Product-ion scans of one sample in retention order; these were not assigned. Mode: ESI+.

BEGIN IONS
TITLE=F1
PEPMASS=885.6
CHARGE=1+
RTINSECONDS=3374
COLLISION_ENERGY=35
547.4 434
579.5 33
607.4 999
857.7 163
END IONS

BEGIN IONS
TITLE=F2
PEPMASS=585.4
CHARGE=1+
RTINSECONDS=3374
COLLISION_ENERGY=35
209.3 73
223.3 97
225.2 71
265.2 65
267.4 64
363.2 134
413.5 71
427.5 68
429.4 67
447.4 76
492.4 96
549.6 261
566.5 363
567.4 999
END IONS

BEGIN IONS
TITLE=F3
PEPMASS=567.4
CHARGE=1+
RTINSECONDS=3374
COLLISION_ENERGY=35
209.3 125
221.2 137
281.4 141
282.4 240
283.4 134
309.4 161
310.5 173
411.6 139
427.4 147
429.6 106
445.3 148
475.5 186
493.3 98
549.4 999
END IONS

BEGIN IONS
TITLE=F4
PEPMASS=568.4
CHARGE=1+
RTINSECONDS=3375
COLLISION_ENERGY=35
185.2 76
197.3 105
221.2 79
337.5 77
338.3 468
339.3 111
411.4 73
429.4 109
430.4 129
475.5 178
476.3 999
477.3 135
549.4 291
550.5 184
END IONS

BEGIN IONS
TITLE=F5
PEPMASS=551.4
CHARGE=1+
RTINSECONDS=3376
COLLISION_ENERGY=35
197.3 147
209.1 142
211.2 107
223.2 133
265.2 105
283.3 101
345.4 242
359.4 115
397.3 125
411.5 204
429.5 237
477.5 127
495.6 242
533.4 999
END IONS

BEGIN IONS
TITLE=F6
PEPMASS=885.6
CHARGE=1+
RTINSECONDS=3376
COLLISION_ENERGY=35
547.4 440
579.5 35
607.3 999
857.7 169
END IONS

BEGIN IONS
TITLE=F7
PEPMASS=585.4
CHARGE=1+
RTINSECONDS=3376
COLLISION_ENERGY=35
209.1 101
211.2 104
221.2 96
223.2 109
253.2 90
289.3 105
363.3 125
427.5 91
429.2 106
492.5 148
548.9 151
549.6 260
566.7 665
567.5 999
END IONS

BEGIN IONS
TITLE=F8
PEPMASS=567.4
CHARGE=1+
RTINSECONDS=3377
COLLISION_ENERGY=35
221.2 157
281.4 195
282.4 209
291.3 138
309.3 196
310.5 302
359.3 141
411.4 158
427.4 198
475.4 235
511.6 132
531.4 148
548.9 169
549.5 999
END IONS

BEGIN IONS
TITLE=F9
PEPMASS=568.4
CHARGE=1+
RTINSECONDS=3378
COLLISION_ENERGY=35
197.2 112
209.2 99
211.2 77
338.2 664
339.3 128
427.5 81
429.5 119
430.4 130
458.4 87
475.5 144
476.3 999
477.3 168
549.4 356
550.4 201
END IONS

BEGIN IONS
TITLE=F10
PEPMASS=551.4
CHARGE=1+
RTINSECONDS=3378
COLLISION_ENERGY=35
183.2 102
209.2 127
265.3 105
321.2 115
345.3 132
359.4 141
397.4 139
411.4 175
412.4 103
429.4 348
467.5 127
493.5 106
495.5 236
533.4 999
END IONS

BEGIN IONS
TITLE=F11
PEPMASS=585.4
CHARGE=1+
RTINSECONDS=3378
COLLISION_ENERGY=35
209.1 105
221.2 91
265.1 99
363.4 107
411.6 78
427.5 80
429.5 86
447.5 93
492.6 96
493.4 87
525.4 89
549.6 316
566.8 636
567.5 999
END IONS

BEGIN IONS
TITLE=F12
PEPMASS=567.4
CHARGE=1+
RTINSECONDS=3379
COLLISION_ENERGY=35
223.1 107
277.4 106
281.4 120
282.4 207
283.3 106
299.2 105
309.5 138
310.6 212
361.4 108
411.4 162
427.5 174
429.3 162
475.5 200
549.5 999
END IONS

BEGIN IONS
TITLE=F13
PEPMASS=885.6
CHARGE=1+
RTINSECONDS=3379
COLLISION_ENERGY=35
547.4 459
579.4 38
607.3 999
857.6 190
END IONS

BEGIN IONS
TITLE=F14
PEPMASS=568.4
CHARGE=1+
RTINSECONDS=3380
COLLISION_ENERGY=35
185.2 84
197.2 101
209.3 117
265.4 78
277.3 84
338.2 592
339.3 99
429.4 121
430.5 117
475.5 218
476.3 999
477.3 123
549.5 244
550.5 139
END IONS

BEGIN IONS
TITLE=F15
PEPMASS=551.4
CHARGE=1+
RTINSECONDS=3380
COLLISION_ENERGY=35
175.3 140
197.3 120
209.3 142
211.1 120
345.4 210
359.3 155
373.5 142
397.4 137
398.5 125
411.3 322
429.4 273
495.5 321
532.4 187
533.5 999
END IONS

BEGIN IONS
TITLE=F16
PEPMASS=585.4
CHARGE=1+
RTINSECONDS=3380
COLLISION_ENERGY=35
209.1 92
220.9 83
363.4 96
413.3 122
445.6 74
447.4 99
475.4 73
492.4 80
493.4 109
511.2 95
525.3 106
549.5 185
566.7 611
567.5 999
END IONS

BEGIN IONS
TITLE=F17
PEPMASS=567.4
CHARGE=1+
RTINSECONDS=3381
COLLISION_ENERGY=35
209.3 115
281.4 179
282.5 252
283.2 148
309.4 215
310.5 277
345.3 118
359.4 110
411.4 156
427.5 134
429.5 179
445.5 146
475.5 179
549.4 999
END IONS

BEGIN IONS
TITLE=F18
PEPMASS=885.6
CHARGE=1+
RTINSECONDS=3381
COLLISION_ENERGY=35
547.4 452
575.3 31
579.4 39
607.3 999
857.6 191
END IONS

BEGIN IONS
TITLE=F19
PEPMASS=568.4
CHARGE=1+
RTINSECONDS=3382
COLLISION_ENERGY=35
197.2 116
209.2 111
211.1 90
338.3 800
339.4 98
411.3 122
427.4 114
429.4 103
430.4 183
475.7 352
476.3 999
477.3 146
549.5 343
550.5 200
END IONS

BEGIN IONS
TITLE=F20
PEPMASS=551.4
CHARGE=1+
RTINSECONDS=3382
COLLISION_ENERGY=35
175.2 137
209.3 130
267.3 122
321.4 125
345.4 193
349.3 179
359.3 154
397.4 165
411.3 226
429.4 287
477.3 160
495.5 398
532.4 137
533.5 999
END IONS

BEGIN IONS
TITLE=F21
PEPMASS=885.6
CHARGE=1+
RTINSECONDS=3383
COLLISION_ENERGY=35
547.4 463
575.3 30
579.5 39
606.7 92
607.3 999
857.6 200
END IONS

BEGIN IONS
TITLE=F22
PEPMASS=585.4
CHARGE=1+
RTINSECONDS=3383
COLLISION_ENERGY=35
183.2 73
211.3 94
221.2 89
223.2 70
225.3 80
363.3 91
445.6 82
447.5 78
492.5 96
493.6 82
525.3 275
549.6 225
566.7 545
567.5 999
END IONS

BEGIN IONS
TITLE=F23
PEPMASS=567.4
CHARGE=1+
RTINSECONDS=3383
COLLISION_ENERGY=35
209.3 153
281.4 182
282.3 272
283.3 178
309.4 247
310.4 292
411.5 173
427.4 216
429.4 163
445.3 146
475.4 258
531.6 146
548.8 216
549.5 999
END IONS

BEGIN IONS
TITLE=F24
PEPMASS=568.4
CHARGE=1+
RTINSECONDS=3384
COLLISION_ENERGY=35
185.2 83
197.2 89
209.3 94
221.2 74
337.5 79
338.3 609
339.3 72
427.4 83
429.4 99
430.4 119
476.2 999
477.4 145
549.4 248
550.4 188
END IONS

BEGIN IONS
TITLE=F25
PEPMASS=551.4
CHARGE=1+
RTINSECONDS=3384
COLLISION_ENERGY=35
197.3 139
209.2 123
265.4 167
331.4 125
345.4 233
347.4 159
359.2 142
397.4 170
411.4 248
429.5 241
451.5 153
477.4 139
495.4 244
533.5 999
END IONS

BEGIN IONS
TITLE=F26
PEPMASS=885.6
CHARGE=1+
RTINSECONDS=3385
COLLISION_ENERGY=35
547.4 462
579.5 38
607.3 999
857.7 178
END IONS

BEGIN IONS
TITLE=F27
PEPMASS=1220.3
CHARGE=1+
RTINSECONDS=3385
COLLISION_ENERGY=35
445.2 206
461.5 308
503.3 228
504.1 290
729.0 229
940.9 216
947.4 339
966.5 239
990.1 386
1089.6 496
1169.8 343
1184.8 405
1185.5 999
1204.0 261
END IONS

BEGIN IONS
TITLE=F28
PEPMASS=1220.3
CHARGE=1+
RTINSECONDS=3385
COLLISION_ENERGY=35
355.4 104
429.1 109
503.1 103
705.4 79
738.5 85
940.3 155
942.1 70
943.1 121
978.3 115
1080.9 72
1146.7 76
1184.5 999
1185.2 83
1203.3 89
END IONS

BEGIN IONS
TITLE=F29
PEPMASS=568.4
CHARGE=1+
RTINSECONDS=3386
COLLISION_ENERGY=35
197.2 120
209.2 105
235.2 96
338.3 703
339.4 99
411.4 96
427.4 101
429.5 106
430.5 117
475.6 164
476.3 999
477.3 195
549.5 248
550.5 154
END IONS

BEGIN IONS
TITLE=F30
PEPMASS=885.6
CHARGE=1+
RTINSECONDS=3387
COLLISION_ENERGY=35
547.4 456
579.4 33
607.3 999
857.7 192
END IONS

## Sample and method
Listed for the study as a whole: Medicago truncatula, blank sample
Instrument: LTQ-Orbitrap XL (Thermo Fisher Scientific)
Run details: treatment: 34S-labeled; cultivar: Jemalong A17; tissue: shoot; organism: Medicago truncatula
Study: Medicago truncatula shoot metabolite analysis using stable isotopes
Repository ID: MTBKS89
